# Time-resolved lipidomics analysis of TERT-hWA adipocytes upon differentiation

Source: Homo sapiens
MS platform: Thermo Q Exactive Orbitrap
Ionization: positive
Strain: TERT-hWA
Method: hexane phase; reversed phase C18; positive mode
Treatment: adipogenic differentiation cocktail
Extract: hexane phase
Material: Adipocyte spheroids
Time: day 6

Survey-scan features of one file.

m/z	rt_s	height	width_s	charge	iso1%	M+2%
819.555	951	1.2e5	11	-	-	-
826.657	954	1.6e5	13	1	60	-
921.604	954	6.8e4	11	-	-	-
781.599	954	6.2e4	11	-	-	-
383.169	954	5.0e4	11	-	-	-
481.332	957	1.6e5	13	-	-	-
789.580	957	1.2e5	13	-	-	-
896.742	957	5.5e4	16	-	-	-
283.226	957	5.1e4	150	-	-	-
448.292	957	4.2e4	35	-	-	-
885.696	959	9.8e4	19	-	-	-
541.451	959	5.0e4	137	-	-	-
364.234	959	4.6e4	314	-	-	-
381.341	959	4.0e4	27	-	-	-
476.905	959	4.0e4	32	-	-	-
806.610	962	1.1e5	11	-	-	-
355.282	962	4.8e4	134	-	-	-
606.788	962	4.6e4	22	-	-	-
480.158	962	3.9e4	19	-	-	-
838.752	965	1.9e5	14	1	59	-
317.136	965	4.9e4	144	-	-	-
286.202	965	4.2e4	13	-	-	-
790.692	973	1.4e5	29	-	-	-
893.722	973	8.6e4	88	1	65	-
272.259	973	5.1e4	83	-	-	-
297.169	973	5.1e4	24	-	-	-
399.250	973	4.6e4	91	-	-	-
293.136	973	4.5e4	56	-	-	-
834.641	976	1.4e5	13	-	-	-
327.178	976	6.7e4	236	-	-	-
377.327	976	5.3e4	227	-	-	-
269.075	976	5.2e4	177	-	-	-
322.223	976	4.9e4	54	-	-	-
276.217	976	4.8e4	43	-	-	-
316.175	976	4.0e4	46	-	-	-
867.706	978	2.0e5	67	1	66	-
658.612	978	9.7e4	11	-	-	-
843.649	978	8.5e4	16	-	-	-
842.693	978	7.3e4	35	-	-	-
636.630	978	6.9e4	11	-	-	-
337.235	978	5.8e4	241	-	-	-
837.737	978	5.2e4	24	-	-	-
393.288	978	4.8e4	21	-	-	-
311.185	978	4.7e4	139	-	-	-
604.791	978	4.5e4	48	-	-	-
613.184	978	4.1e4	38	-	-	-
421.889	978	3.9e4	19	-	-	-
838.694	981	6.6e4	13	-	-	-
1032.774	981	4.8e4	80	-	-	-
316.212	981	4.5e4	78	-	-	-
489.877	981	4.3e4	27	-	-	-
731.560	984	1.1e5	13	-	-	-
884.620	984	1.0e5	11	-	-	-
685.518	986	1.8e5	16	1	38	-
692.620	986	1.6e5	19	1	45	-
545.458	986	6.9e4	13	-	-	-
809.607	986	6.4e4	27	-	-	-
684.615	986	5.8e4	16	-	-	-
325.200	986	5.7e4	288	-	-	-
309.131	986	5.4e4	152	-	-	-
788.677	989	2.1e5	27	1	51	-
793.633	989	1.9e5	29	1	58	-
409.272	989	5.9e4	59	-	-	-
343.173	992	5.1e4	67	-	-	-
757.575	994	1.8e5	19	1	51	-
647.560	994	1.6e5	13	-	-	-
385.235	994	7.1e4	364	-	-	-
274.171	994	5.5e4	40	-	-	-
470.246	994	4.7e4	46	-	-	-
352.984	994	4.5e4	61	-	-	-
954.757	994	4.3e4	21	-	-	-
383.169	994	4.2e4	27	-	-	-
368.426	997	4.6e4	27	-	-	-
693.837	997	3.8e4	40	-	-	-
819.649	1000	9.9e4	48	1	71	-
391.108	1000	7.5e4	364	-	-	-
702.537	1000	5.4e4	27	-	-	-
281.136	1000	4.8e4	96	-	-	-
277.216	1000	4.2e4	11	-	-	-
255.121	1000	4.1e4	80	-	-	-
869.665	1002	1.5e5	13	1	62	-
864.709	1002	1.3e5	13	-	-	-
885.638	1002	7.7e4	11	-	-	-
606.788	1002	4.4e4	24	-	-	-
613.184	1002	4.3e4	16	-	-	-
283.176	1002	4.3e4	24	-	-	-
427.246	1002	3.9e4	24	-	-	-
349.060	1005	1.0e5	369	-	-	-
538.801	1005	4.9e4	294	-	-	-
750.662	1008	1.0e5	24	1	60	-
327.142	1008	9.7e4	367	-	-	-
755.617	1008	8.6e4	27	1	49	-
895.736	1010	9.6e4	125	1	60	-
776.678	1010	6.8e4	24	-	-	-
781.633	1010	6.7e4	21	-	-	-
385.154	1010	6.7e4	221	-	-	-
389.346	1010	4.8e4	24	-	-	-
674.775	1010	3.9e4	13	-	-	-
295.116	1013	5.8e4	158	-	-	-
835.622	1013	4.9e4	21	-	-	-
265.142	1013	4.8e4	241	-	-	-
635.880	1013	4.1e4	21	-	-	-
441.298	1016	2.3e5	375	1	31	-
920.312	1016	1.5e5	13	1	93	76
745.575	1016	9.0e4	11	-	-	-
335.175	1016	5.4e4	144	-	-	-
381.189	1016	5.4e4	155	-	-	-
816.707	1016	5.1e4	11	-	-	-
309.168	1016	5.0e4	158	-	-	-
258.170	1016	4.7e4	61	-	-	-
381.341	1016	3.8e4	21	-	-	-
820.779	1018	5.9e4	85	-	-	-
830.808	1018	4.7e4	29	-	-	-
625.850	1018	4.6e4	19	-	-	-
427.847	1018	4.4e4	24	-	-	-
737.574	1021	2.0e5	16	-	-	-
732.618	1021	1.4e5	16	-	-	-
870.725	1021	8.2e4	40	-	-	-
865.770	1021	7.2e4	45	-	-	-
557.446	1021	5.7e4	233	-	-	-
626.212	1021	5.3e4	59	-	-	-
278.269	1021	4.6e4	29	-	-	-
897.753	1024	1.3e5	19	1	61	-
892.795	1024	1.1e5	45	1	57	-
448.351	1024	4.3e4	27	-	-	-
845.664	1026	2.6e5	19	1	55	-
871.735	1026	1.4e5	19	1	57	-
861.638	1026	8.3e4	24	-	-	-
495.834	1026	4.1e4	19	-	-	-
840.708	1029	2.7e5	19	1	54	-
866.780	1029	1.4e5	21	-	-	-
699.597	1029	9.5e4	11	-	-	-
408.918	1029	5.2e4	80	-	-	-
421.889	1029	4.8e4	37	-	-	-
359.241	1032	1.6e5	587	-	-	-
814.693	1032	1.6e5	50	1	53	-
930.611	1032	1.1e5	27	-	-	-
909.639	1032	1.0e5	11	1	76	-
946.584	1032	6.7e4	13	-	-	-
996.748	1034	1.8e5	13	1	96	-
983.733	1034	1.8e5	16	-	-	-
1042.750	1034	1.6e5	11	1	60	-
968.713	1034	1.6e5	11	-	-	-
891.785	1034	7.4e4	123	-	-	-
271.227	1034	4.4e4	24	-	-	-
750.635	1037	1.1e5	13	-	-	-
874.787	1037	9.9e4	13	-	-	-
733.617	1037	8.3e4	27	-	-	-
268.176	1037	5.8e4	439	-	-	-
278.132	1037	4.6e4	53	-	-	-
468.890	1037	4.6e4	42	-	-	-
735.630	1039	2.0e5	13	-	-	-
804.708	1039	1.1e5	11	-	-	-
863.635	1039	9.7e4	13	-	-	-
1185.924	1039	6.5e4	11	-	-	-
400.903	1039	5.0e4	42	-	-	-
1012.694	1042	2.4e5	13	1	73	-
924.651	1042	1.3e5	27	1	58	-
929.606	1042	1.2e5	19	-	-	-
890.782	1042	1.0e5	66	-	-	-
277.142	1042	6.6e4	297	-	-	-
777.813	1042	5.7e4	174	-	-	-
488.956	1042	5.7e4	136	-	-	-
887.654	1045	1.4e5	13	1	71	-
257.100	1045	4.9e4	48	-	-	-
375.214	1045	4.8e4	45	-	-	-
536.803	1047	5.4e4	21	-	-	-
438.349	1047	5.0e4	24	-	-	-
286.202	1047	4.8e4	56	-	-	-
759.591	1050	9.8e4	19	-	-	-
326.254	1050	4.8e4	51	-	-	-
1003.659	1055	1.9e5	13	1	83	-
987.685	1055	1.1e5	11	1	67	-
921.752	1055	8.9e4	40	1	71	-
757.634	1055	8.9e4	11	-	-	-
916.797	1055	7.9e4	34	-	-	-
300.181	1058	5.4e4	200	-	-	-
982.730	1061	2.7e5	21	1	86	32
306.243	1061	6.3e4	420	-	-	-
863.654	1063	1.9e5	48	1	61	-
920.771	1063	8.7e4	16	-	-	-
712.646	1063	7.7e4	19	-	-	-
402.825	1063	5.0e4	81	-	-	-
269.075	1063	4.7e4	27	-	-	-
787.842	1066	5.2e4	120	-	-	-
626.212	1066	5.2e4	43	-	-	-
278.269	1066	5.0e4	35	-	-	-
389.347	1066	4.5e4	21	-	-	-
825.638	1069	1.2e5	19	1	46	-
348.990	1069	1.1e5	369	-	-	-
309.131	1069	6.3e4	61	-	-	-
385.235	1069	6.3e4	61	-	-	-
1072.740	1069	6.2e4	13	-	-	-
309.168	1069	5.4e4	48	-	-	-
257.100	1069	5.2e4	29	-	-	-
300.217	1069	5.2e4	27	-	-	-
334.223	1069	5.1e4	13	-	-	-
571.437	1069	5.0e4	40	-	-	-
830.809	1069	4.3e4	37	-	-	-
350.987	1071	1.3e5	305	-	-	-
267.121	1071	1.0e5	445	-	-	-
352.983	1071	4.8e4	43	-	-	-
887.652	1074	1.1e5	13	1	62	-
408.917	1074	5.0e4	35	-	-	-
277.178	1074	4.3e4	24	-	-	-
778.693	1077	2.5e5	21	1	47	-
783.648	1077	2.1e5	19	1	50	-
918.756	1077	9.7e4	27	-	-	-
283.116	1077	5.9e4	192	-	-	-
335.175	1077	5.7e4	56	-	-	-
820.779	1077	5.5e4	19	-	-	-
923.712	1079	9.5e4	21	1	68	-
799.622	1079	5.8e4	11	-	-	-
701.409	1079	5.5e4	27	-	-	-
293.136	1079	4.6e4	21	-	-	-
752.677	1082	1.4e5	19	1	50	-
757.633	1082	1.2e5	13	-	-	-
257.136	1082	7.1e4	514	-	-	-
369.189	1082	6.7e4	369	-	-	-
327.178	1082	6.6e4	121	-	-	-
297.131	1082	6.1e4	275	-	-	-
317.136	1082	5.4e4	45	-	-	-
1032.775	1082	4.3e4	24	-	-	-
255.059	1085	2.6e5	297	-	-	-
985.747	1085	9.5e4	11	-	-	-
454.294	1085	7.8e4	493	-	-	-
295.152	1085	7.6e4	375	-	-	-
337.235	1085	6.1e4	40	-	-	-
381.189	1085	5.8e4	64	-	-	-
297.169	1085	5.2e4	27	-	-	-
427.246	1085	4.7e4	19	-	-	-
635.880	1085	4.6e4	37	-	-	-
302.145	1087	2.7e5	380	-	-	-
835.680	1087	8.6e4	19	-	-	-
557.446	1087	5.9e4	56	-	-	-
604.791	1087	5.2e4	58	-	-	-
265.142	1087	5.1e4	51	-	-	-
672.778	1087	4.8e4	19	-	-	-
922.788	1090	1.1e5	11	-	-	-
830.723	1090	1.1e5	40	1	68	-
567.322	1090	8.8e4	425	-	-	-
339.142	1090	6.6e4	297	-	-	-
367.173	1090	5.8e4	213	-	-	-
455.314	1090	5.1e4	29	-	-	-
281.136	1093	5.3e4	29	-	-	-
276.217	1093	4.3e4	19	-	-	-
329.230	1095	5.9e4	308	-	-	-
760.823	1098	2.2e5	1090	-	-	-
315.178	1098	7.7e4	402	-	-	-
456.230	1098	5.9e4	43	-	-	-
860.773	1101	2.3e5	13	1	53	-
547.472	1101	1.9e5	16	-	-	-
934.810	1101	1.3e5	11	1	70	-
959.653	1101	1.3e5	13	-	-	-
1027.643	1101	1.1e5	11	-	-	-
888.764	1101	6.7e4	49	-	-	-
368.292	1101	5.1e4	38	-	-	-
316.175	1101	5.1e4	102	-	-	-
859.753	1103	8.1e4	22	-	-	-
364.233	1103	6.8e4	125	-	-	-
553.198	1103	6.1e4	70	-	-	-
311.184	1103	5.7e4	35	-	-	-
330.170	1103	5.6e4	51	-	-	-
327.382	1103	5.3e4	54	-	-	-
377.327	1106	5.4e4	54	-	-	-
856.739	1109	1.4e5	27	1	48	-
987.682	1109	9.8e4	19	-	-	-
917.683	1109	8.5e4	16	-	-	-
835.759	1109	7.4e4	14	-	-	-
288.217	1109	6.1e4	463	-	-	-
268.176	1109	5.8e4	25	-	-	-
862.785	1111	1.9e5	19	1	57	-
792.632	1111	1.5e5	11	-	-	-
792.784	1111	1.4e5	19	1	60	-
792.769	1111	1.3e5	14	-	-	-
1187.941	1111	9.8e4	19	1	100	-
521.457	1111	8.4e4	11	-	-	-
567.892	1111	7.7e4	429	-	-	-
271.153	1111	7.5e4	356	-	-	-
261.131	1111	6.9e4	278	-	-	-
274.171	1111	6.7e4	78	-	-	-
861.695	1111	5.3e4	27	-	-	-
350.217	1111	5.1e4	24	-	-	-
852.704	1114	1.1e5	30	-	-	-
310.913	1114	6.0e4	356	-	-	-
446.888	1117	8.8e4	772	-	-	-
376.233	1117	7.4e4	436	-	-	-
326.269	1117	6.0e4	72	-	-	-
536.803	1117	4.5e4	25	-	-	-
740.677	1120	2.1e5	16	1	44	-
745.632	1120	1.0e5	16	-	-	-
918.812	1120	1.0e5	16	-	-	-
283.226	1120	5.4e4	99	-	-	-
838.839	1122	1.5e5	890	-	-	-
964.786	1122	8.6e4	530	-	-	-
948.799	1125	1.0e5	22	-	-	-
882.755	1125	9.9e4	41	1	67	-
887.710	1125	8.1e4	11	-	-	-
332.916	1125	6.2e4	35	-	-	-
381.189	1125	5.4e4	27	-	-	-
560.522	1125	5.1e4	11	-	-	-
385.154	1128	5.8e4	27	-	-	-
588.553	1128	5.3e4	27	-	-	-
343.173	1131	6.0e4	24	-	-	-
332.006	1131	5.9e4	200	-	-	-
436.871	1131	5.4e4	43	-	-	-
299.147	1133	8.1e4	445	-	-	-
306.191	1133	5.8e4	24	-	-	-
987.684	1136	1.7e5	13	1	63	-
1003.659	1136	1.2e5	13	-	-	-
394.301	1136	6.6e4	38	-	-	-
908.771	1136	6.1e4	24	-	-	-
951.741	1139	9.5e4	27	1	78	-
385.184	1139	7.3e4	361	-	-	-
276.879	1139	5.8e4	511	-	-	-
827.654	1141	2.3e5	16	1	57	-
339.142	1141	6.1e4	40	-	-	-
352.983	1141	5.5e4	19	-	-	-
289.141	1141	5.2e4	24	-	-	-
378.901	1144	9.6e4	922	-	-	-
956.756	1144	8.4e4	37	-	-	-
972.802	1144	7.6e4	16	-	-	-
303.290	1144	6.7e4	367	-	-	-
337.235	1144	6.2e4	38	-	-	-
385.235	1144	6.1e4	38	-	-	-
309.131	1144	5.7e4	32	-	-	-
299.258	1144	5.3e4	30	-	-	-
468.816	1144	5.3e4	32	-	-	-
863.711	1147	2.4e5	24	1	63	-
780.709	1147	2.4e5	27	1	48	-
785.664	1147	1.5e5	21	1	54	-
946.786	1147	1.3e5	38	1	70	-
554.463	1147	7.6e4	32	-	-	-
879.685	1147	7.3e4	13	-	-	-
253.142	1147	7.1e4	471	-	-	-
481.285	1147	6.4e4	40	-	-	-
959.747	1149	1.7e5	11	-	-	-
828.810	1149	1.6e5	697	-	-	-
1156.834	1152	7.7e4	13	-	-	-
323.147	1152	6.9e4	436	-	-	-
462.147	1152	6.1e4	153	-	-	-
295.115	1152	5.2e4	13	-	-	-
265.142	1152	5.2e4	24	-	-	-
889.726	1155	8.4e4	51	-	-	-
260.194	1155	6.3e4	168	-	-	-
385.293	1155	5.4e4	24	-	-	-
311.184	1155	5.4e4	43	-	-	-
1128.803	1157	2.7e5	16	1	85	-
830.809	1157	6.3e4	57	-	-	-
326.269	1157	6.3e4	32	-	-	-
283.190	1157	5.5e4	32	-	-	-
762.821	1160	8.5e4	546	-	-	-
420.969	1160	7.2e4	110	-	-	-
355.282	1160	6.0e4	70	-	-	-
962.839	1163	2.5e5	13	1	64	-
575.504	1163	2.5e5	19	1	44	-
909.668	1163	1.5e5	13	-	-	-
1055.672	1163	1.5e5	13	-	-	-
987.682	1163	1.4e5	16	1	68	-
936.689	1163	1.1e5	11	-	-	-
848.677	1163	9.0e4	11	-	-	-
478.179	1163	8.9e4	356	-	-	-
310.223	1165	6.5e4	386	-	-	-
253.216	1165	5.8e4	56	-	-	-
379.252	1168	6.8e4	40	-	-	-
615.488	1168	6.4e4	386	-	-	-
1032.772	1168	5.4e4	59	-	-	-
910.671	1171	1.0e5	22	1	55	-
928.833	1171	6.1e4	16	-	-	-
368.292	1171	6.0e4	38	-	-	-
961.667	1173	2.2e5	14	1	58	-
1029.658	1173	2.1e5	14	1	47	-
883.654	1173	1.9e5	14	1	76	53
821.846	1173	1.2e5	14	-	-	-
890.778	1173	9.2e4	11	-	-	-
388.254	1173	7.6e4	140	-	-	-
377.326	1173	6.6e4	22	-	-	-
271.189	1173	6.1e4	230	-	-	-
283.226	1173	6.1e4	46	-	-	-
258.170	1173	5.3e4	62	-	-	-
945.712	1176	1.0e5	16	-	-	-
541.451	1176	6.4e4	137	-	-	-
300.217	1176	6.0e4	83	-	-	-
700.629	1179	2.2e5	16	1	49	-
878.816	1179	2.2e5	16	1	54	-
956.865	1179	1.1e5	30	-	-	-
521.457	1179	1.1e5	16	-	-	-
306.191	1179	6.4e4	19	-	-	-
705.582	1182	9.6e4	16	-	-	-
488.956	1182	6.5e4	113	-	-	-
787.842	1182	6.1e4	94	-	-	-
863.712	1184	7.2e4	11	-	-	-
910.785	1187	1.8e5	41	1	78	-
915.742	1187	9.6e4	19	-	-	-
368.883	1187	6.4e4	46	-	-	-
974.815	1192	1.6e5	67	1	49	-
1128.803	1192	9.8e4	11	1	66	-
969.733	1192	9.1e4	13	-	-	-
964.783	1195	8.4e4	62	-	-	-
567.322	1195	7.7e4	46	-	-	-
